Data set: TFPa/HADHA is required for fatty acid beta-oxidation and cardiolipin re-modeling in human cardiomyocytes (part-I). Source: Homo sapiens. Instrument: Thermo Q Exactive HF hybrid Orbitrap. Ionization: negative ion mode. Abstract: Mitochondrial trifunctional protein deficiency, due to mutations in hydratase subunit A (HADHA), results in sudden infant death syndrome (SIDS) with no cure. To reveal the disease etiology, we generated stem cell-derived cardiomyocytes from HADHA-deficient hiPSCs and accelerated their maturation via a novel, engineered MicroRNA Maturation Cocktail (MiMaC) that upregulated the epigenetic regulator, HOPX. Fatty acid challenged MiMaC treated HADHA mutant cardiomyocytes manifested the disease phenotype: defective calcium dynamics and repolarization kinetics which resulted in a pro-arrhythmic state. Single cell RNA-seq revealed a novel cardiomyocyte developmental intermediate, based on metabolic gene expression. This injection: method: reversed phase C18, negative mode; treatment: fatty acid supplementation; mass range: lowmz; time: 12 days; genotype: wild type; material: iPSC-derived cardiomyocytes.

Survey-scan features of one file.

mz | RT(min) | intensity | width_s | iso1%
509.289 | 1.01 | 2.1e5 | 5 | 32
212.097 | 1.01 | 1.3e5 | 11 | -
340.203 | 1.01 | 1.4e5 | 8 | -
123.055 | 1.01 | 1.4e5 | 44 | -
297.244 | 1.02 | 4.6e5 | 7 | 22
500.279 | 1.02 | 3.5e5 | 5 | 28
118.040 | 1.04 | 5.2e5 | 3 | -
358.242 | 1.04 | 1.6e5 | 6 | -
127.000 | 1.04 | 7.3e5 | 13 | -
303.233 | 1.04 | 1.9e5 | 6 | -
109.040 | 1.05 | 3.9e5 | 25 | -
141.000 | 1.06 | 4.7e5 | 21 | 7
212.056 | 1.06 | 2.1e5 | 20 | -
279.233 | 1.08 | 6.0e5 | 5 | 15
225.186 | 1.08 | 4.3e5 | 5 | 14
482.349 | 1.08 | 2.3e5 | 4 | -
132.019 | 1.09 | 4.9e5 | 6 | -
250.145 | 1.09 | 2.4e5 | 4 | -
127.000 | 1.09 | 7.1e5 | 2 | -
243.953 | 1.11 | 1.2e5 | 12 | -
212.134 | 1.12 | 4.4e5 | 4 | -
304.940 | 1.12 | 1.2e5 | 3 | -
299.006 | 1.12 | 1.1e5 | 7 | -
117.045 | 1.12 | 1.2e5 | 28 | -
212.065 | 1.14 | 9.7e5 | 29 | -
211.227 | 1.14 | 1.3e5 | 3 | -
212.927 | 1.14 | 1.2e5 | 4 | -
213.185 | 1.15 | 3.2e5 | 4 | 10
146.035 | 1.15 | 1.4e5 | 56 | -
528.273 | 1.16 | 4.9e5 | 4 | 37
212.128 | 1.16 | 4.7e5 | 4 | 16
105.045 | 1.16 | 1.3e5 | 34 | -
212.097 | 1.18 | 1.4e5 | 13 | -
212.131 | 1.19 | 7.2e5 | 48 | -
212.052 | 1.19 | 1.3e5 | 15 | -
522.237 | 1.20 | 4.4e5 | 4 | 29
486.260 | 1.20 | 3.1e5 | 4 | 28
951.547 | 1.20 | 1.7e5 | 2 | 49
929.566 | 1.20 | 1.6e5 | 3 | 51
568.264 | 1.20 | 1.3e5 | 3 | -
650.267 | 1.20 | 1.2e5 | 2 | -
546.282 | 1.20 | 8.2e5 | 4 | 24
549.256 | 1.20 | 3.2e5 | 4 | 27
628.285 | 1.20 | 2.9e5 | 4 | 29
532.266 | 1.20 | 2.6e5 | 4 | 40
101.933 | 1.20 | 2.3e5 | 36 | -
116.069 | 1.20 | 1.6e5 | 3 | -
431.193 | 1.20 | 1.5e5 | 3 | 19
108.019 | 1.20 | 1.5e5 | 63 | -
604.241 | 1.20 | 1.4e5 | 4 | 23
554.347 | 1.21 | 1.8e5 | 3 | -
115.029 | 1.21 | 1.3e5 | 4 | -
143.035 | 1.21 | 1.2e5 | 48 | -
120.056 | 1.22 | 4.5e5 | 13 | -
141.000 | 1.22 | 4.4e5 | 16 | -
251.202 | 1.22 | 2.3e5 | 5 | -
106.040 | 1.23 | 5.9e5 | 31 | -
165.040 | 1.23 | 1.4e5 | 6 | -
127.000 | 1.24 | 7.0e5 | 9 | -
212.020 | 1.26 | 5.9e5 | 4 | -
301.160 | 1.27 | 4.3e5 | 4 | 27
444.333 | 1.27 | 2.9e5 | 4 | 22
540.352 | 1.27 | 1.2e5 | 3 | -
398.328 | 1.28 | 2.3e5 | 4 | 13
526.336 | 1.28 | 1.2e5 | 3 | -
212.017 | 1.29 | 7.3e5 | 13 | -
344.281 | 1.29 | 3.0e5 | 4 | 24
215.898 | 1.29 | 1.2e5 | 5 | -
299.202 | 1.31 | 2.7e5 | 4 | -
599.321 | 1.32 | 8.6e5 | 5 | 32
178.061 | 1.32 | 2.4e5 | 139 | -
540.331 | 1.33 | 6.7e5 | 4 | 31
301.217 | 1.33 | 3.5e5 | 4 | -
530.302 | 1.33 | 1.8e5 | 4 | 37
133.013 | 1.33 | 1.3e5 | 25 | -
208.353 | 1.33 | 1.2e5 | 7 | -
116.024 | 1.34 | 2.4e5 | 50 | -
116.933 | 1.34 | 1.7e5 | 34 | -
212.927 | 1.35 | 1.6e5 | 6 | -
211.228 | 1.35 | 1.5e5 | 5 | -
236.971 | 1.35 | 1.4e5 | 72 | -
452.278 | 1.36 | 2.7e5 | 3 | 21
127.000 | 1.36 | 7.6e5 | 8 | -
212.134 | 1.37 | 6.2e5 | 2 | -
580.362 | 1.37 | 3.3e5 | 4 | 32
524.300 | 1.37 | 2.7e5 | 5 | -
246.981 | 1.37 | 1.8e5 | 27 | -
266.179 | 1.37 | 1.7e5 | 4 | -
478.294 | 1.37 | 1.4e5 | 3 | -
212.052 | 1.38 | 1.4e5 | 8 | -
132.056 | 1.39 | 3.2e5 | 6 | -
181.009 | 1.39 | 1.3e5 | 19 | -
277.217 | 1.42 | 8.3e5 | 6 | 27
484.365 | 1.42 | 8.0e5 | 4 | 26
424.344 | 1.42 | 1.5e5 | 3 | -
120.056 | 1.43 | 4.1e5 | 3 | -
470.348 | 1.43 | 2.5e5 | 4 | 33
215.884 | 1.44 | 1.2e5 | 3 | -
208.365 | 1.44 | 1.2e5 | 3 | -
212.015 | 1.45 | 5.0e5 | 6 | -
489.260 | 1.46 | 3.9e5 | 7 | 31
186.113 | 1.46 | 2.1e5 | 3 | -
171.102 | 1.46 | 2.0e5 | 5 | -
243.953 | 1.47 | 1.2e5 | 13 | -
116.927 | 1.47 | 9.9e5 | 3 | -
580.362 | 1.47 | 3.4e5 | 4 | 37
143.990 | 1.47 | 2.2e5 | 21 | -
301.160 | 1.48 | 9.2e5 | 4 | 23
212.021 | 1.49 | 5.1e5 | 6 | -
120.056 | 1.50 | 4.3e5 | 9 | -
478.294 | 1.50 | 2.7e5 | 4 | 30
212.052 | 1.50 | 1.3e5 | 2 | -
554.347 | 1.51 | 2.1e5 | 4 | 24
212.100 | 1.51 | 1.2e5 | 17 | -
116.928 | 1.52 | 1.0e6 | 3 | -
568.362 | 1.52 | 6.6e5 | 3 | 31
118.040 | 1.52 | 5.2e5 | 27 | -
327.233 | 1.52 | 2.4e5 | 4 | 23
538.352 | 1.53 | 1.8e5 | 3 | -
121.943 | 1.55 | 1.4e5 | 26 | -
212.018 | 1.57 | 7.0e5 | 8 | -
339.233 | 1.57 | 4.0e5 | 4 | 24
186.113 | 1.58 | 1.7e5 | 4 | -
132.019 | 1.61 | 4.8e5 | 4 | 12
212.065 | 1.64 | 9.6e5 | 9 | -
105.045 | 1.64 | 1.3e5 | 43 | -
118.040 | 1.64 | 5.0e5 | 9 | 6
544.318 | 1.66 | 6.7e5 | 3 | 26
494.325 | 1.66 | 3.1e5 | 3 | 23
636.350 | 1.66 | 3.0e5 | 4 | 33
505.255 | 1.66 | 2.7e5 | 4 | 27
650.366 | 1.66 | 2.1e5 | 3 | 36
626.321 | 1.66 | 2.1e5 | 4 | -
489.278 | 1.66 | 1.6e5 | 3 | -
144.019 | 1.66 | 1.4e5 | 21 | -
142.091 | 1.66 | 1.2e5 | 3 | -
120.056 | 1.67 | 4.5e5 | 13 | -
116.024 | 1.67 | 2.6e5 | 19 | -
570.342 | 1.67 | 2.5e5 | 3 | -
212.052 | 1.67 | 1.5e5 | 8 | -
652.345 | 1.67 | 1.3e5 | 4 | -
571.338 | 1.67 | 2.5e5 | 4 | -
142.040 | 1.68 | 2.2e5 | 29 | -
146.024 | 1.69 | 1.4e5 | 13 | -
212.021 | 1.70 | 4.4e5 | 1 | -
215.896 | 1.70 | 1.2e5 | 6 | -
462.299 | 1.71 | 7.1e5 | 4 | 26
371.220 | 1.71 | 1.7e5 | 2 | -
208.353 | 1.71 | 1.3e5 | 6 | -
116.933 | 1.71 | 1.2e5 | 19 | -
127.000 | 1.72 | 7.6e5 | 7 | -
106.040 | 1.72 | 5.6e5 | 4 | -
385.236 | 1.72 | 2.2e5 | 3 | -
212.097 | 1.72 | 1.3e5 | 8 | -
211.230 | 1.72 | 1.3e5 | 4 | -
212.926 | 1.73 | 1.5e5 | 7 | -
201.025 | 1.75 | 2.8e5 | 106 | -
143.990 | 1.76 | 2.1e5 | 11 | -
116.928 | 1.77 | 9.4e5 | 3 | -
212.128 | 1.77 | 5.1e5 | 8 | 12
212.015 | 1.78 | 5.1e5 | 4 | -
243.953 | 1.78 | 1.7e5 | 7 | -
393.295 | 1.81 | 1.5e5 | 4 | -
118.040 | 1.82 | 5.1e5 | 16 | -
156.056 | 1.83 | 1.9e5 | 93 | -
361.236 | 1.84 | 2.4e5 | 3 | -
325.239 | 1.84 | 2.1e5 | 3 | -
347.220 | 1.84 | 1.2e5 | 3 | -
160.973 | 1.84 | 1.2e5 | 4 | -
449.313 | 1.84 | 1.2e5 | 5 | -
304.940 | 1.84 | 1.2e5 | 14 | -
338.270 | 1.85 | 4.8e5 | 4 | 32
245.191 | 1.85 | 2.1e5 | 3 | -
344.135 | 1.85 | 1.5e5 | 6 | -
139.006 | 1.85 | 1.4e5 | 4 | -
102.931 | 1.85 | 1.4e5 | 4 | -
162.838 | 1.85 | 1.2e5 | 6 | -
505.376 | 1.86 | 1.6e5 | 6 | -
127.000 | 1.87 | 7.5e5 | 10 | -
134.071 | 1.87 | 1.1e5 | 18 | -
106.040 | 1.87 | 5.9e5 | 11 | -
122.035 | 1.87 | 2.8e5 | 67 | -
134.035 | 1.87 | 2.7e5 | 118 | -
212.052 | 1.87 | 1.3e5 | 13 | -
582.378 | 1.87 | 1.2e5 | 4 | -
134.894 | 1.88 | 6.1e5 | 31 | -
117.045 | 1.88 | 1.5e5 | 32 | -
112.984 | 1.90 | 1.9e5 | 65 | -
413.247 | 1.91 | 6.3e5 | 4 | 32
119.946 | 1.91 | 5.5e5 | 20 | -
141.000 | 1.91 | 4.0e5 | 3 | -
239.059 | 1.91 | 3.9e5 | 5 | -
393.295 | 1.91 | 1.4e5 | 6 | -
212.020 | 1.94 | 6.7e5 | 3 | -
212.093 | 1.94 | 2.0e5 | 17 | -
130.040 | 1.96 | 3.9e5 | 2 | -
413.291 | 1.96 | 7.1e5 | 3 | 25
212.128 | 1.96 | 5.3e5 | 8 | -
486.381 | 1.96 | 4.2e5 | 3 | 32
399.275 | 1.96 | 2.7e5 | 3 | 24
